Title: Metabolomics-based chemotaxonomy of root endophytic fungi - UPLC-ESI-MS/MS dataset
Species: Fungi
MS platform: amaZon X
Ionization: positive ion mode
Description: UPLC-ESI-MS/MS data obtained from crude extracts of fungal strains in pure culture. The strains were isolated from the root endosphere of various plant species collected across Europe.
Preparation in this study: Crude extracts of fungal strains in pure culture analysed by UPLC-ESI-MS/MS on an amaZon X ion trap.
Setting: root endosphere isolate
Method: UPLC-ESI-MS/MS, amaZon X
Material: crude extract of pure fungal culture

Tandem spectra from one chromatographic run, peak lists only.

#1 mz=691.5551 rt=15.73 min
ProductMz | 296.033 | 393.240 | 395.148 | 472.711 | 492.210 | 508.587 | 517.354 | 527.394 | 547.255 | 563.368 | 571.383 | 572.392 | 573.392 | 611.350 | 612.224 | 640.554 | 643.278 | 648.245 | 660.338 | 673.350 | 689.349
relative abundance | 14 | 11 | 20 | 11 | 17 | 10 | 12 | 28 | 24 | 14 | 999 | 442 | 62 | 45 | 11 | 10 | 17 | 14 | 19 | 16 | 44

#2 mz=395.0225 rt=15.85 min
ProductMz | 173.098 | 183.136 | 185.112 | 187.154 | 197.145 | 199.161 | 211.134 | 213.139 | 215.103 | 227.069 | 241.132 | 251.084 | 253.156 | 255.154 | 267.160 | 268.136 | 269.159 | 270.186 | 271.239 | 283.174 | 309.191 | 311.191 | 325.227 | 335.252 | 337.245 | 338.251 | 377.299 | 378.304
relative abundance | 139 | 92 | 99 | 73 | 76 | 141 | 129 | 130 | 113 | 110 | 85 | 165 | 89 | 72 | 146 | 681 | 999 | 89 | 158 | 71 | 97 | 183 | 80 | 110 | 147 | 100 | 230 | 72

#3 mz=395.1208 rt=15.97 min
ProductMz | 145.122 | 171.101 | 173.094 | 187.123 | 195.106 | 199.104 | 211.128 | 213.055 | 225.190 | 227.122 | 229.192 | 237.164 | 241.143 | 251.116 | 253.079 | 267.201 | 268.137 | 269.128 | 270.132 | 283.169 | 293.238 | 309.129 | 311.187 | 335.282 | 336.307 | 337.252 | 375.301 | 377.267
relative abundance | 60 | 78 | 77 | 52 | 55 | 140 | 133 | 73 | 69 | 101 | 63 | 61 | 81 | 136 | 94 | 269 | 999 | 623 | 103 | 76 | 66 | 89 | 218 | 176 | 53 | 137 | 79 | 272

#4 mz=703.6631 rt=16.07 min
ProductMz | 329.077 | 347.086 | 365.172 | 377.209 | 389.173 | 419.144 | 420.158 | 431.203 | 517.397 | 529.323 | 531.271 | 544.179 | 561.240 | 567.835 | 569.282 | 570.321 | 637.022 | 643.376 | 647.355 | 664.397 | 667.305 | 673.273 | 681.084 | 684.172 | 685.341 | 686.323 | 687.338 | 701.359
relative abundance | 111 | 62 | 77 | 61 | 624 | 598 | 191 | 147 | 67 | 60 | 63 | 58 | 55 | 59 | 999 | 324 | 74 | 68 | 81 | 65 | 87 | 216 | 146 | 117 | 267 | 165 | 63 | 261

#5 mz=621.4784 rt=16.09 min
ProductMz | 184.147 | 217.031 | 240.084 | 289.272 | 310.260 | 334.308 | 338.193 | 338.844 | 356.241 | 366.237 | 367.322 | 418.024 | 447.303 | 477.272 | 490.116 | 492.319 | 576.397 | 577.384 | 578.336 | 589.387 | 592.400 | 602.373 | 602.534 | 603.344 | 604.436 | 619.385 | 619.820 | 621.478
relative abundance | 33 | 76 | 37 | 36 | 155 | 51 | 104 | 70 | 41 | 86 | 89 | 40 | 44 | 37 | 42 | 39 | 59 | 70 | 67 | 35 | 61 | 98 | 65 | 53 | 83 | 423 | 35 | 999

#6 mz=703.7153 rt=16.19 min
ProductMz | 389.133 | 390.107 | 419.262 | 467.320 | 529.219 | 569.336 | 570.317 | 571.341 | 655.331 | 665.547 | 667.379 | 670.129 | 683.339 | 685.129 | 685.373 | 686.394 | 687.470 | 691.454 | 696.139 | 696.397 | 696.789 | 697.392 | 697.661 | 698.055 | 698.439 | 699.488 | 700.454 | 701.380
relative abundance | 120 | 49 | 90 | 36 | 38 | 85 | 48 | 37 | 35 | 37 | 59 | 48 | 38 | 100 | 54 | 80 | 58 | 39 | 55 | 138 | 204 | 104 | 37 | 50 | 103 | 83 | 66 | 999

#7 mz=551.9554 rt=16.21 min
ProductMz | 229.074 | 271.160 | 287.189 | 294.217 | 295.127 | 296.106 | 298.351 | 325.178 | 336.242 | 343.199 | 397.135 | 398.234 | 425.194 | 427.181 | 465.201 | 470.970 | 476.282 | 479.035 | 492.160 | 505.169 | 508.155 | 509.279 | 510.373 | 525.446 | 533.552 | 534.425 | 535.357 | 550.398
relative abundance | 473 | 283 | 360 | 238 | 262 | 225 | 737 | 203 | 201 | 350 | 309 | 387 | 557 | 260 | 665 | 208 | 322 | 387 | 194 | 257 | 232 | 383 | 250 | 198 | 288 | 576 | 999 | 534

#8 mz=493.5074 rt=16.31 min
ProductMz | 155.045 | 264.279 | 265.123 | 269.104 | 270.091 | 320.209 | 338.804 | 353.256 | 381.232 | 382.230 | 383.268 | 431.164 | 465.210 | 471.291 | 472.380 | 472.742 | 474.420 | 475.556
relative abundance | 10 | 10 | 15 | 119 | 17 | 10 | 22 | 19 | 999 | 159 | 14 | 16 | 10 | 10 | 16 | 15 | 12 | 11

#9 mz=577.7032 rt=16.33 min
ProductMz | 263.097 | 265.181 | 274.125 | 295.132 | 300.328 | 301.020 | 309.116 | 311.076 | 314.304 | 315.107 | 320.218 | 323.303 | 325.248 | 340.168 | 384.334 | 395.181 | 435.164 | 449.803 | 463.306 | 534.509 | 541.307 | 547.029 | 558.377 | 559.217 | 559.402 | 560.614 | 562.832 | 575.214
relative abundance | 334 | 580 | 478 | 318 | 305 | 317 | 291 | 361 | 381 | 415 | 524 | 318 | 482 | 297 | 294 | 291 | 369 | 410 | 525 | 329 | 340 | 346 | 636 | 302 | 420 | 999 | 289 | 381

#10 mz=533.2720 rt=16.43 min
ProductMz | 154.990 | 157.071 | 222.948 | 252.022 | 253.053 | 265.084 | 295.237 | 309.033 | 337.263 | 349.197 | 363.422 | 384.303 | 396.178 | 397.365 | 405.209 | 412.116 | 423.320 | 425.334 | 443.192 | 473.196 | 511.367 | 513.317 | 515.264 | 516.533 | 517.023 | 521.616 | 525.460 | 531.334
relative abundance | 33 | 773 | 30 | 58 | 32 | 37 | 26 | 27 | 32 | 30 | 32 | 20 | 20 | 25 | 23 | 20 | 105 | 31 | 30 | 25 | 19 | 31 | 38 | 18 | 25 | 18 | 46 | 999

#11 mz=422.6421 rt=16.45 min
ProductMz | 120.150 | 134.092 | 135.093 | 148.113 | 149.104 | 162.128 | 170.067 | 194.061 | 196.134 | 210.216 | 239.050 | 240.054 | 252.105 | 253.125 | 274.255 | 296.223 | 297.145 | 309.195 | 322.214 | 323.254 | 324.191 | 336.229 | 337.266 | 338.319 | 339.205 | 350.212 | 351.264 | 352.314
relative abundance | 24 | 597 | 63 | 220 | 35 | 26 | 21 | 17 | 21 | 30 | 23 | 17 | 24 | 23 | 17 | 170 | 36 | 16 | 103 | 24 | 16 | 999 | 562 | 101 | 23 | 105 | 64 | 26

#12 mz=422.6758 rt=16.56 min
ProductMz | 120.110 | 134.121 | 135.050 | 148.105 | 149.111 | 162.122 | 190.193 | 296.270 | 297.236 | 322.000 | 322.250 | 323.062 | 323.261 | 336.244 | 337.252 | 338.175 | 350.249 | 351.184 | 351.296 | 352.293 | 364.286 | 365.290 | 392.293
relative abundance | 13 | 363 | 21 | 125 | 20 | 26 | 13 | 76 | 21 | 26 | 80 | 10 | 20 | 999 | 454 | 44 | 105 | 95 | 20 | 28 | 17 | 20 | 11

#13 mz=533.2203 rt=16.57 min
ProductMz | 155.066 | 157.078 | 158.077 | 165.209 | 167.897 | 225.136 | 247.081 | 261.245 | 349.137 | 350.153 | 351.087 | 365.120 | 375.201 | 423.365 | 464.522 | 470.803 | 473.443 | 475.179 | 485.318 | 487.351 | 502.189 | 509.741 | 512.335 | 513.259 | 514.279 | 515.163 | 516.339 | 531.312
relative abundance | 36 | 390 | 15 | 14 | 19 | 23 | 18 | 12 | 56 | 21 | 15 | 15 | 15 | 12 | 20 | 12 | 14 | 14 | 20 | 32 | 19 | 12 | 17 | 22 | 17 | 20 | 24 | 999

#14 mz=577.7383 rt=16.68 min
ProductMz | 277.264 | 295.992 | 298.361 | 299.090 | 301.100 | 313.108 | 340.244 | 354.953 | 373.398 | 391.347 | 394.332 | 406.047 | 467.039 | 489.459 | 508.590 | 519.276 | 533.274 | 538.619 | 539.408 | 540.340 | 542.436 | 544.366 | 557.448 | 558.467 | 559.388 | 561.266 | 570.266 | 575.289
relative abundance | 124 | 123 | 137 | 131 | 143 | 119 | 162 | 600 | 110 | 115 | 142 | 165 | 158 | 137 | 117 | 107 | 143 | 111 | 165 | 136 | 106 | 115 | 179 | 532 | 234 | 121 | 112 | 999

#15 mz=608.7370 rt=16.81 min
ProductMz | 255.241 | 284.866 | 293.053 | 300.210 | 322.209 | 328.960 | 353.183 | 354.435 | 367.147 | 371.115 | 411.678 | 439.491 | 467.241 | 470.491 | 488.210 | 496.209 | 530.428 | 533.272 | 549.147 | 585.741 | 590.240 | 590.552 | 591.343 | 598.633 | 603.483 | 605.375 | 605.554 | 606.427
relative abundance | 191 | 168 | 130 | 400 | 261 | 135 | 136 | 846 | 196 | 160 | 254 | 131 | 211 | 185 | 305 | 171 | 147 | 473 | 158 | 494 | 307 | 164 | 249 | 253 | 248 | 498 | 175 | 999

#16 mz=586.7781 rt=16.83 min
ProductMz | 418.272 | 474.280 | 475.284 | 476.314 | 530.327 | 531.294 | 532.335
relative abundance | 11 | 520 | 201 | 38 | 999 | 342 | 69

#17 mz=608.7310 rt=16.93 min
ProductMz | 268.851 | 287.116 | 300.220 | 320.365 | 352.180 | 354.355 | 354.991 | 357.148 | 414.959 | 467.397 | 472.928 | 476.303 | 487.273 | 497.022 | 507.147 | 519.344 | 523.397 | 547.276 | 549.209 | 551.233 | 556.366 | 571.616 | 573.459 | 576.398 | 590.310 | 590.515 | 591.413 | 592.273
relative abundance | 105 | 139 | 401 | 190 | 167 | 999 | 223 | 102 | 153 | 146 | 186 | 109 | 142 | 127 | 113 | 135 | 102 | 115 | 150 | 259 | 219 | 129 | 176 | 146 | 95 | 149 | 330 | 199

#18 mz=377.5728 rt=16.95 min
ProductMz | 155.103 | 183.100 | 185.150 | 197.113 | 199.115 | 209.141 | 211.199 | 213.156 | 225.177 | 227.180 | 237.107 | 251.113 | 252.151 | 253.226 | 265.182 | 269.211 | 279.123 | 283.246 | 293.186 | 294.161 | 295.142 | 297.231 | 307.226 | 308.163 | 309.204 | 311.238 | 321.186 | 335.196
relative abundance | 63 | 147 | 45 | 46 | 87 | 81 | 78 | 87 | 82 | 112 | 72 | 430 | 111 | 170 | 62 | 99 | 134 | 153 | 999 | 210 | 43 | 156 | 255 | 95 | 42 | 50 | 59 | 70

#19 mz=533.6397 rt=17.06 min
ProductMz | 155.051 | 157.085 | 157.997 | 197.100 | 200.171 | 307.272 | 339.022 | 349.211 | 378.196 | 381.934 | 389.238 | 390.372 | 408.423 | 420.304 | 423.270 | 439.147 | 443.272 | 460.397 | 463.178 | 473.335 | 475.246 | 487.328 | 499.491 | 500.161 | 514.861 | 515.227 | 516.261 | 531.335
relative abundance | 149 | 999 | 41 | 27 | 32 | 28 | 30 | 30 | 48 | 51 | 28 | 48 | 37 | 38 | 113 | 30 | 30 | 32 | 41 | 28 | 34 | 78 | 31 | 33 | 48 | 56 | 36 | 527

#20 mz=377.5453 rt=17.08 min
ProductMz | 157.123 | 183.101 | 185.109 | 195.140 | 197.152 | 209.127 | 211.127 | 213.114 | 223.173 | 225.140 | 227.191 | 237.091 | 241.141 | 251.170 | 252.160 | 253.179 | 265.162 | 269.187 | 279.199 | 283.194 | 284.241 | 293.186 | 294.174 | 297.232 | 307.210 | 311.254 | 321.185 | 335.168
relative abundance | 48 | 117 | 77 | 92 | 63 | 70 | 46 | 77 | 113 | 54 | 100 | 66 | 43 | 461 | 141 | 278 | 76 | 103 | 61 | 166 | 42 | 999 | 222 | 134 | 213 | 50 | 61 | 80

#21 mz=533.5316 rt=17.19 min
ProductMz | 157.070 | 158.043 | 159.070 | 193.213 | 195.061 | 221.116 | 271.087 | 273.111 | 280.184 | 303.241 | 312.990 | 332.334 | 366.161 | 389.446 | 390.200 | 403.166 | 423.106 | 458.366 | 461.151 | 473.305 | 474.357 | 491.215 | 511.334 | 513.438 | 515.177 | 516.474 | 517.305 | 531.327
relative abundance | 359 | 30 | 29 | 28 | 47 | 30 | 41 | 32 | 36 | 31 | 31 | 28 | 39 | 42 | 53 | 55 | 44 | 49 | 34 | 74 | 31 | 52 | 39 | 36 | 103 | 66 | 49 | 999

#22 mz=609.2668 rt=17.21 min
ProductMz | 233.051 | 250.147 | 300.159 | 309.055 | 354.306 | 355.038 | 356.086 | 367.225 | 368.221 | 379.301 | 381.283 | 382.134 | 424.498 | 457.121 | 491.741 | 495.221 | 547.357 | 551.308 | 562.487 | 563.477 | 589.429 | 590.406 | 591.298 | 593.296 | 605.449 | 606.204 | 607.376 | 607.582
relative abundance | 70 | 109 | 163 | 76 | 227 | 376 | 253 | 117 | 70 | 92 | 340 | 101 | 98 | 134 | 90 | 106 | 88 | 116 | 88 | 129 | 93 | 323 | 222 | 159 | 285 | 116 | 999 | 298

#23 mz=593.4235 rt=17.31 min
ProductMz | 323.070 | 331.135 | 335.178 | 336.263 | 338.209 | 341.205 | 342.239 | 355.002 | 367.239 | 387.166 | 411.087 | 427.433 | 469.133 | 509.223 | 519.216 | 532.330 | 548.367 | 551.166 | 556.260 | 573.255 | 574.537 | 575.241 | 575.431 | 575.694 | 576.515 | 577.241 | 583.261 | 591.418
relative abundance | 56 | 84 | 84 | 57 | 63 | 39 | 43 | 414 | 74 | 70 | 43 | 41 | 83 | 150 | 40 | 44 | 54 | 60 | 63 | 38 | 46 | 56 | 95 | 46 | 141 | 45 | 59 | 999

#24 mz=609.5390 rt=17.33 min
ProductMz | 268.869 | 283.069 | 300.322 | 313.141 | 327.227 | 352.302 | 353.286 | 354.346 | 355.032 | 357.058 | 367.269 | 381.324 | 409.226 | 456.555 | 485.150 | 519.373 | 523.214 | 548.259 | 551.161 | 562.609 | 564.349 | 565.478 | 566.291 | 590.342 | 591.344 | 592.381 | 599.237 | 607.496
relative abundance | 114 | 124 | 113 | 109 | 141 | 241 | 129 | 621 | 414 | 102 | 123 | 151 | 119 | 100 | 104 | 134 | 104 | 101 | 113 | 116 | 123 | 168 | 140 | 510 | 263 | 100 | 129 | 999

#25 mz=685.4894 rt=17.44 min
ProductMz | 268.922 | 355.012 | 355.994 | 357.027 | 358.903 | 359.232 | 359.932 | 360.821 | 362.148 | 374.986 | 376.087 | 429.024 | 430.004 | 430.950 | 431.985 | 496.272 | 515.211 | 527.053 | 627.237 | 641.524 | 663.579 | 664.978 | 666.826 | 667.516 | 668.210 | 680.401 | 681.414 | 683.459
relative abundance | 38 | 253 | 92 | 50 | 49 | 29 | 36 | 77 | 33 | 30 | 31 | 999 | 386 | 148 | 38 | 27 | 30 | 28 | 33 | 24 | 32 | 28 | 33 | 31 | 25 | 27 | 30 | 177

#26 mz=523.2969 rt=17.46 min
ProductMz | 220.964 | 227.104 | 282.305 | 286.296 | 314.318 | 323.069 | 330.838 | 337.267 | 339.227 | 352.772 | 383.084 | 436.459 | 438.220 | 441.223 | 447.295 | 464.243 | 476.237 | 476.936 | 479.404 | 495.147 | 502.034 | 504.357 | 505.386 | 506.078 | 506.453 | 512.512 | 518.929 | 521.324
relative abundance | 200 | 243 | 210 | 380 | 158 | 168 | 253 | 240 | 239 | 165 | 162 | 225 | 161 | 210 | 300 | 188 | 176 | 159 | 171 | 172 | 238 | 337 | 243 | 186 | 999 | 225 | 209 | 212

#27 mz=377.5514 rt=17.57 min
ProductMz | 155.089 | 157.087 | 159.114 | 183.052 | 185.147 | 199.141 | 209.160 | 211.120 | 213.157 | 223.136 | 225.161 | 227.185 | 237.167 | 238.163 | 251.132 | 252.201 | 253.139 | 269.282 | 279.148 | 281.196 | 283.181 | 293.189 | 294.156 | 295.244 | 297.208 | 307.200 | 308.204 | 335.231
relative abundance | 66 | 47 | 48 | 44 | 66 | 45 | 55 | 68 | 146 | 52 | 39 | 64 | 57 | 44 | 357 | 55 | 181 | 63 | 77 | 42 | 157 | 999 | 151 | 36 | 146 | 225 | 37 | 76

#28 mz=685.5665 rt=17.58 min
ProductMz | 284.940 | 304.178 | 317.111 | 326.957 | 355.001 | 356.946 | 377.209 | 406.916 | 428.243 | 429.020 | 429.987 | 431.061 | 436.745 | 515.383 | 601.431 | 640.815 | 641.310 | 651.054 | 661.621 | 662.796 | 665.290 | 665.521 | 666.400 | 667.491 | 675.094 | 677.570 | 683.437 | 683.654
relative abundance | 81 | 81 | 99 | 87 | 266 | 74 | 291 | 82 | 93 | 999 | 397 | 338 | 82 | 80 | 90 | 76 | 75 | 73 | 73 | 78 | 82 | 89 | 172 | 100 | 98 | 79 | 310 | 90

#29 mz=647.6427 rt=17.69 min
ProductMz | 189.241 | 235.024 | 236.085 | 273.002 | 291.088 | 292.088 | 310.875 | 311.115 | 329.144 | 330.056 | 339.138 | 347.168 | 367.153 | 385.207 | 386.179 | 403.252 | 423.200 | 441.267 | 442.235 | 443.218 | 479.248 | 535.282 | 536.403 | 591.329 | 592.354 | 593.347 | 628.560 | 630.556
relative abundance | 17 | 80 | 13 | 47 | 85 | 14 | 15 | 14 | 79 | 24 | 14 | 161 | 17 | 295 | 62 | 35 | 33 | 999 | 223 | 16 | 35 | 80 | 19 | 395 | 99 | 42 | 29 | 18

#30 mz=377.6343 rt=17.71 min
ProductMz | 157.063 | 169.103 | 183.117 | 195.144 | 197.153 | 199.136 | 209.082 | 211.120 | 213.146 | 223.166 | 225.165 | 227.131 | 237.116 | 251.159 | 252.143 | 253.146 | 265.188 | 269.190 | 279.154 | 283.218 | 293.185 | 294.210 | 295.250 | 297.235 | 298.165 | 306.202 | 307.181 | 335.241
relative abundance | 61 | 52 | 85 | 49 | 72 | 70 | 60 | 79 | 51 | 77 | 75 | 83 | 68 | 473 | 112 | 164 | 62 | 102 | 100 | 156 | 999 | 187 | 75 | 213 | 47 | 48 | 145 | 82

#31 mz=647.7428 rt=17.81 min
ProductMz | 189.183 | 234.981 | 273.079 | 291.089 | 311.053 | 329.148 | 330.145 | 347.176 | 348.124 | 367.146 | 385.190 | 386.195 | 403.226 | 423.209 | 441.254 | 442.250 | 443.168 | 479.269 | 535.385 | 536.251 | 591.306 | 592.277 | 592.496 | 593.291 | 625.837 | 628.087 | 630.271 | 630.509
relative abundance | 21 | 82 | 42 | 106 | 19 | 116 | 15 | 131 | 39 | 15 | 284 | 60 | 43 | 44 | 999 | 263 | 28 | 20 | 52 | 42 | 344 | 144 | 21 | 24 | 18 | 15 | 16 | 15

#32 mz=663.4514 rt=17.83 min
ProductMz | 363.116 | 495.212 | 496.190 | 523.547 | 551.261 | 552.268 | 563.392 | 565.347 | 597.054 | 607.306 | 608.279 | 609.764 | 636.651 | 643.797 | 645.378 | 646.094 | 647.414 | 648.462 | 661.356 | 661.579
relative abundance | 11 | 155 | 42 | 24 | 688 | 233 | 13 | 11 | 10 | 999 | 352 | 10 | 11 | 14 | 15 | 10 | 19 | 17 | 17 | 14

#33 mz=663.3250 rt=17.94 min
ProductMz | 495.231 | 496.279 | 523.484 | 551.252 | 552.275 | 607.308 | 607.815 | 608.277 | 643.524 | 644.535 | 646.457 | 647.254 | 648.388 | 661.629
relative abundance | 124 | 46 | 27 | 594 | 221 | 999 | 16 | 339 | 11 | 11 | 12 | 26 | 11 | 17

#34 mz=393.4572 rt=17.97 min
ProductMz | 150.020 | 171.029 | 199.108 | 211.103 | 212.078 | 213.226 | 225.070 | 227.222 | 235.199 | 241.134 | 249.201 | 251.148 | 253.152 | 265.159 | 266.128 | 267.145 | 268.147 | 269.135 | 270.231 | 279.045 | 281.166 | 291.160 | 309.170 | 323.118 | 335.245 | 336.264 | 372.036 | 375.264
relative abundance | 36 | 35 | 64 | 81 | 31 | 33 | 30 | 36 | 37 | 40 | 29 | 71 | 54 | 31 | 33 | 225 | 999 | 328 | 39 | 29 | 46 | 28 | 79 | 39 | 77 | 30 | 30 | 68

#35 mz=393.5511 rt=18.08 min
ProductMz | 157.085 | 173.141 | 183.198 | 187.102 | 199.113 | 211.159 | 213.127 | 225.103 | 241.164 | 251.138 | 253.107 | 266.102 | 267.180 | 268.146 | 269.133 | 270.124 | 283.262 | 284.300 | 291.148 | 305.263 | 309.170 | 323.158 | 335.234 | 336.235 | 370.404 | 372.273 | 375.248 | 376.278
relative abundance | 25 | 45 | 36 | 30 | 81 | 100 | 59 | 49 | 28 | 84 | 39 | 29 | 263 | 999 | 296 | 85 | 33 | 25 | 28 | 45 | 44 | 28 | 144 | 33 | 35 | 43 | 69 | 43

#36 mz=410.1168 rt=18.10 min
ProductMz | 144.118 | 162.127 | 163.144 | 173.011 | 188.104 | 190.075 | 191.074 | 211.108 | 251.117 | 269.158 | 281.169 | 283.160 | 284.169 | 285.164 | 287.122 | 287.964 | 288.131 | 289.101 | 290.015 | 349.047 | 368.659 | 377.351 | 378.182 | 383.187 | 391.456 | 392.277 | 393.307 | 397.990
relative abundance | 20 | 275 | 51 | 20 | 20 | 684 | 108 | 25 | 22 | 29 | 28 | 999 | 160 | 30 | 27 | 30 | 18 | 174 | 36 | 19 | 21 | 21 | 19 | 21 | 37 | 30 | 50 | 18

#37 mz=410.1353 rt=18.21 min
ProductMz | 134.104 | 162.138 | 163.157 | 173.071 | 188.050 | 190.068 | 191.046 | 211.154 | 269.207 | 281.137 | 283.164 | 284.164 | 285.173 | 287.115 | 288.123 | 289.056 | 290.033 | 365.084 | 366.030 | 383.032 | 383.765 | 384.028 | 385.199 | 388.718 | 390.272 | 391.280 | 392.246 | 393.251
relative abundance | 71 | 329 | 28 | 32 | 33 | 648 | 38 | 47 | 85 | 55 | 999 | 198 | 26 | 35 | 24 | 201 | 30 | 26 | 22 | 92 | 27 | 32 | 26 | 25 | 25 | 55 | 32 | 69

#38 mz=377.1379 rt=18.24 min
ProductMz | 157.182 | 159.122 | 183.102 | 185.073 | 195.106 | 197.129 | 213.115 | 225.101 | 226.179 | 249.119 | 250.194 | 251.122 | 252.142 | 253.133 | 278.979 | 283.313 | 293.161 | 294.167 | 297.024 | 307.247 | 320.861 | 322.260 | 332.873 | 335.235 | 347.865 | 353.805 | 354.965 | 357.836
relative abundance | 100 | 71 | 81 | 69 | 86 | 83 | 60 | 81 | 58 | 126 | 88 | 999 | 245 | 179 | 95 | 91 | 617 | 87 | 92 | 93 | 89 | 58 | 83 | 94 | 57 | 83 | 72 | 115

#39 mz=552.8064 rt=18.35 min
ProductMz | 359.920 | 361.884 | 362.868 | 453.171 | 455.261 | 471.662 | 473.264 | 473.949 | 474.759 | 490.468 | 490.788 | 491.191 | 491.704 | 492.140 | 492.444 | 492.812 | 493.098 | 494.027 | 494.487 | 495.010 | 495.290 | 505.101 | 506.005 | 522.300 | 522.828 | 523.172 | 523.720 | 550.747
relative abundance | 160 | 999 | 198 | 55 | 137 | 84 | 132 | 101 | 72 | 88 | 116 | 113 | 188 | 175 | 84 | 85 | 58 | 146 | 93 | 51 | 80 | 47 | 54 | 80 | 93 | 112 | 122 | 53

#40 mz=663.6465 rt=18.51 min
ProductMz | 472.987 | 494.575 | 495.187 | 496.228 | 497.302 | 550.770 | 551.279 | 552.277 | 552.832 | 553.366 | 564.661 | 565.739 | 582.657 | 602.649 | 607.308 | 608.258 | 609.251 | 617.031 | 617.543 | 632.998 | 637.017 | 638.916 | 641.021 | 643.546 | 645.830 | 647.348 | 648.352 | 649.266
relative abundance | 11 | 12 | 112 | 77 | 13 | 23 | 581 | 247 | 26 | 40 | 15 | 12 | 11 | 17 | 999 | 356 | 55 | 19 | 21 | 13 | 13 | 15 | 11 | 11 | 11 | 218 | 86 | 14

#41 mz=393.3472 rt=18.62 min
ProductMz | 197.082 | 199.198 | 211.172 | 227.125 | 251.186 | 265.184 | 267.152 | 268.151 | 269.120 | 279.037 | 291.219 | 309.187 | 335.243 | 351.953 | 364.974 | 366.002 | 367.259 | 368.985 | 369.945 | 370.389 | 370.921 | 371.151 | 371.443 | 371.805 | 375.209 | 375.919 | 376.322 | 378.041
relative abundance | 45 | 48 | 62 | 51 | 101 | 78 | 288 | 999 | 391 | 57 | 47 | 108 | 179 | 50 | 182 | 93 | 51 | 44 | 87 | 165 | 121 | 56 | 109 | 111 | 82 | 48 | 62 | 44

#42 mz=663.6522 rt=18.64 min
ProductMz | 493.719 | 495.241 | 496.234 | 550.738 | 551.296 | 552.266 | 552.773 | 553.286 | 562.550 | 602.568 | 606.407 | 607.297 | 607.805 | 608.270 | 609.316 | 615.459 | 616.542 | 617.613 | 618.501 | 630.479 | 633.991 | 637.594 | 642.077 | 646.241 | 647.361 | 648.259 | 648.489 | 649.346
relative abundance | 14 | 142 | 82 | 14 | 693 | 246 | 15 | 44 | 18 | 15 | 22 | 999 | 20 | 379 | 35 | 14 | 19 | 32 | 25 | 22 | 15 | 19 | 17 | 17 | 162 | 88 | 17 | 22

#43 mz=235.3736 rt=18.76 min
ProductMz | 137.083 | 144.988 | 158.050 | 159.118 | 163.148 | 164.969 | 165.184 | 173.150 | 176.040 | 176.957 | 179.022 | 189.132 | 189.952 | 191.045 | 192.058 | 193.068 | 193.883 | 204.016 | 205.991 | 207.013 | 208.925 | 215.865 | 216.068 | 216.957 | 217.183 | 218.019 | 220.042
relative abundance | 161 | 239 | 202 | 137 | 119 | 61 | 64 | 104 | 75 | 70 | 71 | 341 | 594 | 674 | 314 | 341 | 150 | 124 | 95 | 999 | 111 | 61 | 130 | 858 | 99 | 270 | 277

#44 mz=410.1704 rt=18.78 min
ProductMz | 134.138 | 162.108 | 190.075 | 191.080 | 211.104 | 269.212 | 283.135 | 284.207 | 287.141 | 288.031 | 288.680 | 289.076 | 318.757 | 320.031 | 336.154 | 364.940 | 366.082 | 367.262 | 368.127 | 368.920 | 369.699 | 370.715 | 382.743 | 383.009 | 383.842 | 385.233 | 393.302 | 401.090
relative abundance | 51 | 332 | 704 | 66 | 29 | 58 | 999 | 155 | 88 | 29 | 69 | 238 | 76 | 26 | 43 | 67 | 30 | 47 | 33 | 27 | 44 | 40 | 47 | 106 | 55 | 46 | 69 | 41

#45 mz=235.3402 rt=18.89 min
ProductMz | 131.053 | 133.036 | 137.012 | 144.998 | 157.962 | 159.111 | 160.096 | 164.102 | 165.073 | 172.866 | 174.009 | 175.999 | 177.002 | 183.209 | 189.078 | 189.931 | 191.064 | 193.046 | 193.977 | 204.011 | 205.064 | 207.020 | 207.872 | 216.982 | 217.263 | 217.954 | 218.987 | 220.062
relative abundance | 112 | 173 | 122 | 315 | 156 | 454 | 111 | 143 | 178 | 124 | 180 | 142 | 114 | 125 | 990 | 891 | 999 | 585 | 182 | 157 | 130 | 887 | 112 | 322 | 173 | 190 | 245 | 218

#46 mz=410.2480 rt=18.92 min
ProductMz | 134.155 | 162.099 | 163.075 | 190.056 | 191.086 | 211.141 | 267.065 | 269.203 | 283.143 | 284.166 | 289.083 | 290.025 | 318.767 | 364.980 | 366.066 | 367.116 | 381.126 | 382.989 | 383.662 | 384.066 | 384.403 | 385.322 | 386.949 | 387.697 | 389.026 | 391.202 | 392.196 | 393.264
relative abundance | 100 | 360 | 41 | 760 | 83 | 41 | 34 | 90 | 999 | 206 | 282 | 43 | 58 | 61 | 45 | 61 | 33 | 141 | 46 | 63 | 82 | 37 | 53 | 38 | 38 | 61 | 59 | 42

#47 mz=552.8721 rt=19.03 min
ProductMz | 361.860 | 362.867 | 455.192 | 471.672 | 475.122 | 479.768 | 490.864 | 491.258 | 491.561 | 491.918 | 492.444 | 492.700 | 493.113 | 493.471 | 495.442 | 497.401 | 506.077 | 506.872 | 508.105 | 521.102 | 522.999 | 523.413 | 523.771 | 531.635 | 533.130 | 535.647 | 537.171 | 542.250
relative abundance | 999 | 256 | 110 | 131 | 149 | 129 | 232 | 145 | 343 | 278 | 238 | 114 | 172 | 175 | 144 | 138 | 113 | 110 | 154 | 108 | 172 | 180 | 177 | 166 | 182 | 157 | 196 | 113

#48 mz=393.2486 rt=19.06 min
ProductMz | 157.060 | 159.119 | 173.095 | 195.087 | 197.093 | 211.092 | 213.143 | 225.120 | 235.164 | 249.074 | 251.234 | 265.243 | 267.148 | 268.126 | 269.120 | 283.247 | 291.138 | 297.258 | 313.804 | 323.150 | 335.183 | 336.247 | 370.392 | 370.770 | 373.031 | 375.041 | 375.271 | 376.280
relative abundance | 40 | 45 | 42 | 34 | 61 | 97 | 49 | 50 | 35 | 44 | 63 | 41 | 165 | 999 | 472 | 49 | 39 | 51 | 35 | 37 | 163 | 46 | 56 | 38 | 43 | 52 | 59 | 50

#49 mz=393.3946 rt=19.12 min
ProductMz | 155.021 | 170.975 | 173.112 | 174.071 | 199.137 | 211.135 | 223.094 | 225.140 | 235.146 | 241.164 | 249.089 | 251.162 | 252.132 | 267.190 | 268.128 | 269.140 | 270.149 | 297.214 | 323.235 | 335.273 | 336.280 | 351.133 | 364.918 | 369.829 | 373.153 | 373.687 | 375.263 | 376.264
relative abundance | 84 | 44 | 41 | 58 | 112 | 165 | 56 | 66 | 37 | 39 | 55 | 166 | 57 | 299 | 999 | 473 | 80 | 45 | 59 | 232 | 38 | 41 | 39 | 43 | 44 | 38 | 38 | 66

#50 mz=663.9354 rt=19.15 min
ProductMz | 489.965 | 495.317 | 496.228 | 497.312 | 551.266 | 552.257 | 553.278 | 554.079 | 606.327 | 606.765 | 607.285 | 608.274 | 608.653 | 609.281 | 626.178 | 641.374 | 648.266 | 651.523
relative abundance | 15 | 102 | 52 | 13 | 494 | 230 | 84 | 15 | 13 | 27 | 999 | 296 | 11 | 73 | 12 | 10 | 11 | 12

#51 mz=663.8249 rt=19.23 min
ProductMz | 495.225 | 496.224 | 497.218 | 516.180 | 551.247 | 551.777 | 552.251 | 553.485 | 606.421 | 606.820 | 607.294 | 607.761 | 608.302 | 609.016 | 609.302 | 609.487
relative abundance | 170 | 50 | 13 | 11 | 507 | 19 | 330 | 19 | 26 | 15 | 999 | 14 | 346 | 19 | 35 | 15

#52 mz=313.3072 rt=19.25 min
ProductMz | 103.118 | 108.147 | 109.133 | 113.114 | 123.063 | 124.083 | 127.143 | 137.168 | 211.897 | 219.147 | 237.053 | 239.172 | 257.209 | 258.272 | 265.895 | 266.866 | 285.115 | 289.834 | 292.334 | 294.085 | 297.241
relative abundance | 980 | 141 | 816 | 110 | 999 | 148 | 384 | 823 | 121 | 523 | 399 | 917 | 373 | 166 | 135 | 205 | 859 | 142 | 320 | 211 | 609

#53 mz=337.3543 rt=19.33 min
ProductMz | 106.104 | 143.038 | 144.102 | 189.032 | 190.021 | 193.114 | 205.046 | 206.100 | 207.209 | 220.985 | 222.040 | 225.774 | 230.987 | 248.084 | 249.036 | 250.098 | 266.995 | 268.023 | 291.055 | 293.823 | 308.243 | 310.801 | 316.821 | 318.898 | 320.960 | 321.289 | 326.116 | 334.185
relative abundance | 31 | 396 | 88 | 561 | 51 | 25 | 999 | 178 | 28 | 187 | 65 | 25 | 163 | 20 | 206 | 30 | 581 | 160 | 23 | 22 | 20 | 24 | 29 | 38 | 35 | 35 | 28 | 21

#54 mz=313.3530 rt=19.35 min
ProductMz | 121.051 | 125.083 | 129.053 | 145.083 | 159.146 | 172.147 | 177.834 | 181.116 | 184.991 | 193.084 | 237.209 | 239.211 | 243.147 | 245.897 | 252.990 | 253.896 | 255.085 | 257.101 | 272.865 | 287.923 | 290.115 | 293.865 | 294.241 | 294.959 | 296.044 | 302.271 | 311.258 | 311.772
relative abundance | 785 | 581 | 249 | 168 | 159 | 285 | 246 | 759 | 197 | 725 | 447 | 781 | 364 | 190 | 160 | 587 | 174 | 274 | 271 | 415 | 408 | 163 | 999 | 401 | 832 | 174 | 197 | 318
